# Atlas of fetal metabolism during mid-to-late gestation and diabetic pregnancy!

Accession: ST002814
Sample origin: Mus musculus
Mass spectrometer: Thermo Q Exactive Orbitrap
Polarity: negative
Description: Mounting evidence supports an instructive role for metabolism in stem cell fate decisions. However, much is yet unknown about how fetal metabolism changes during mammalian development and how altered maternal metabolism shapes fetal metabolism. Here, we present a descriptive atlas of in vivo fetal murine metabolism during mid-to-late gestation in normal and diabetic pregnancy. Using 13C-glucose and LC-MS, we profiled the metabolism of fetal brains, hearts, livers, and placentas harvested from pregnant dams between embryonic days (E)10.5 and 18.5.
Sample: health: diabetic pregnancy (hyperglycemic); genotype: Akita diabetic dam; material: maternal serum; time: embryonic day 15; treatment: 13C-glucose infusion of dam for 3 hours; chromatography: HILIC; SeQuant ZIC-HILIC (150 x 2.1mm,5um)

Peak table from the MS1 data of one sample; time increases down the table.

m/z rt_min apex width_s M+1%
525.9708 22.96 1.5e4 95 -
305.2142 22.96 1.4e4 37 -
94.9914 23.01 5.0e5 27 -
183.0294 23.01 1.1e5 30 -
182.9796 23.01 3.1e4 64 -
310.9009 23.01 1.8e4 61 -
118.0074 23.01 1.7e4 50 -
277.1833 23.01 1.6e4 33 -
166.1092 23.01 1.5e4 81 -
291.1991 23.01 1.4e4 43 -
484.8774 23.07 2.2e4 44 -
388.8902 23.07 1.4e4 112 -
191.0182 23.12 2.0e5 72 -
182.8980 23.12 1.4e5 37 -
235.9523 23.12 3.1e4 65 -
208.9333 23.12 1.8e4 68 -
167.1174 23.12 1.3e4 203 -
299.2580 23.12 1.2e4 37 -
182.9545 23.18 9.6e4 173 -
184.9862 23.18 4.5e4 20 -
184.8925 23.18 4.4e4 89 -
184.9512 23.18 3.3e4 106 -
193.0249 23.18 2.2e4 72 -
165.9961 23.18 2.2e4 56 -
315.0399 23.18 1.5e4 80 -
329.0288 23.18 1.4e4 30 -
510.8737 23.18 1.4e4 71 -
147.0284 23.18 1.4e4 208 -
174.9455 23.24 1.5e4 109 -
355.0963 23.24 1.4e4 64 -
183.0268 23.29 9.6e4 34 -
182.9961 23.29 4.0e4 37 -
496.8352 23.29 1.4e4 93 -
184.9938 23.29 1.3e4 102 -
492.8657 23.35 1.4e4 40 -
308.0562 23.35 1.4e4 120 -
189.1302 23.40 3.4e4 54 -
276.1957 23.40 1.5e4 68 -
94.9818 23.40 1.4e4 149 -
226.1799 23.40 1.4e4 73 -
133.0642 23.40 1.3e4 143 -
235.1803 23.46 4.5e4 57 17
192.0214 23.46 4.2e4 72 -
79.9554 23.46 1.9e4 138 -
160.0752 23.46 1.3e4 47 -
219.1387 23.46 1.2e4 395 -
120.0438 23.52 2.6e4 69 -
95.0042 23.52 2.5e4 62 -
248.9721 23.52 1.8e4 57 -
632.1699 23.52 1.2e4 42 -
411.0880 23.57 5.0e4 80 24
291.0823 23.57 3.8e4 35 -
182.8963 23.63 1.2e5 41 -
335.9007 23.63 2.4e4 147 -
436.8555 23.63 1.4e4 190 -
105.9343 23.69 1.6e4 76 -
338.8938 23.69 1.3e4 170 -
94.9689 23.76 3.5e4 80 -
94.9759 23.76 1.5e4 25 -
182.9787 23.81 3.5e4 39 -
135.9435 23.93 1.5e5 160 -
137.9389 23.93 6.1e4 156 -
114.9346 23.93 3.9e4 180 -
344.9965 23.93 1.3e4 96 -
439.8738 23.93 1.2e4 181 -
182.9557 23.99 9.6e4 83 -
184.9888 23.99 4.7e4 99 -
344.0042 23.99 3.7e4 89 -
171.4975 23.99 2.5e4 68 -
440.8703 23.99 2.1e4 205 -
184.9317 24.06 5.1e4 97 -
182.8959 24.17 1.4e5 32 -
343.9933 24.17 1.3e5 89 -
182.9872 24.23 1.4e5 96 -
183.0276 24.29 1.4e5 39 -
95.0033 24.29 3.0e4 79 -
182.9377 24.35 1.3e5 21 -
94.9755 24.35 1.5e4 46 -
184.9479 24.35 1.3e4 18 -
182.9542 24.41 9.5e4 103 -
94.9883 24.41 2.9e4 57 -
169.0855 24.47 1.6e4 39 -
296.8756 24.47 1.4e4 124 -
182.8982 24.59 1.2e5 22 -
185.0282 24.59 3.4e4 29 -
94.9689 24.59 3.3e4 50 -
94.9549 24.65 2.1e4 14 -
88.0024 24.65 1.3e4 198 -
184.8943 24.71 3.7e4 14 -
183.0291 24.76 1.3e5 25 -
182.9299 24.76 5.9e4 61 -
182.9988 24.76 3.7e4 29 -
184.9511 24.76 3.2e4 188 -
182.9811 24.83 2.6e4 39 -
167.0521 24.83 2.0e4 160 -
182.9905 24.89 1.5e5 100 -
182.8960 24.94 1.1e5 32 -
184.9663 24.94 7.4e4 35 -
94.9543 24.94 2.2e4 67 -
166.0454 25.01 1.5e4 151 -
183.0298 25.06 1.2e5 11 -
184.9255 25.06 1.5e4 168 -
182.9375 25.12 1.4e5 32 -
94.9914 25.12 4.5e4 28 -
184.9342 25.18 4.2e4 32 -
166.0312 25.18 2.1e4 28 -
183.0277 25.24 1.5e5 14 -
185.0260 25.24 5.2e4 14 -
94.9687 25.24 2.5e4 39 -
184.8924 25.41 4.5e4 67 -
169.0853 25.41 1.5e4 64 -
166.1110 25.54 1.6e4 18 -
182.8971 25.59 1.5e5 71 -
182.9956 25.59 5.2e4 42 -
184.9935 25.59 1.8e4 133 -
184.9467 25.59 1.4e4 32 -
182.9445 25.65 3.6e4 39 -
167.0520 25.65 1.6e4 49 -
182.9295 25.71 6.6e4 49 -
182.9407 25.71 1.8e4 35 -
182.9791 25.77 4.2e4 35 -
184.9765 25.83 1.2e4 39 -
182.9352 25.89 1.6e5 17 -
183.0290 25.89 1.2e5 17 -
184.9314 25.89 5.1e4 57 -
185.0258 25.89 4.0e4 28 -
94.9690 25.89 2.5e4 63 -
106.0394 26.00 2.2e4 14 -
169.0854 26.00 1.2e4 46 -
94.9912 26.06 3.4e4 63 -
182.9235 26.12 1.2e4 124 -
182.9878 26.18 1.4e5 42 -
184.9861 26.18 5.3e4 120 -
166.0453 26.18 1.9e4 70 -
182.8990 26.24 9.9e4 38 -
166.0286 26.30 3.2e4 84 -
184.9887 26.35 4.6e4 66 -
166.0774 26.35 2.9e4 31 -
166.1088 26.47 2.4e4 112 -
166.0457 26.47 2.0e4 39 -
106.0394 26.59 1.6e4 25 -
182.9456 26.65 4.2e4 35 -
182.9811 26.65 3.7e4 35 -
165.9956 26.65 2.2e4 24 -
184.9425 26.65 1.4e4 24 -
94.9914 26.71 2.9e4 66 -
182.9366 26.76 1.5e5 45 -
166.0456 26.82 1.9e4 63 -
182.8978 26.88 1.3e5 48 -
182.9548 26.88 1.0e5 151 -
183.0291 27.34 1.4e5 42 -
183.0020 27.51 1.7e4 104 -
184.9341 27.69 4.5e4 52 -
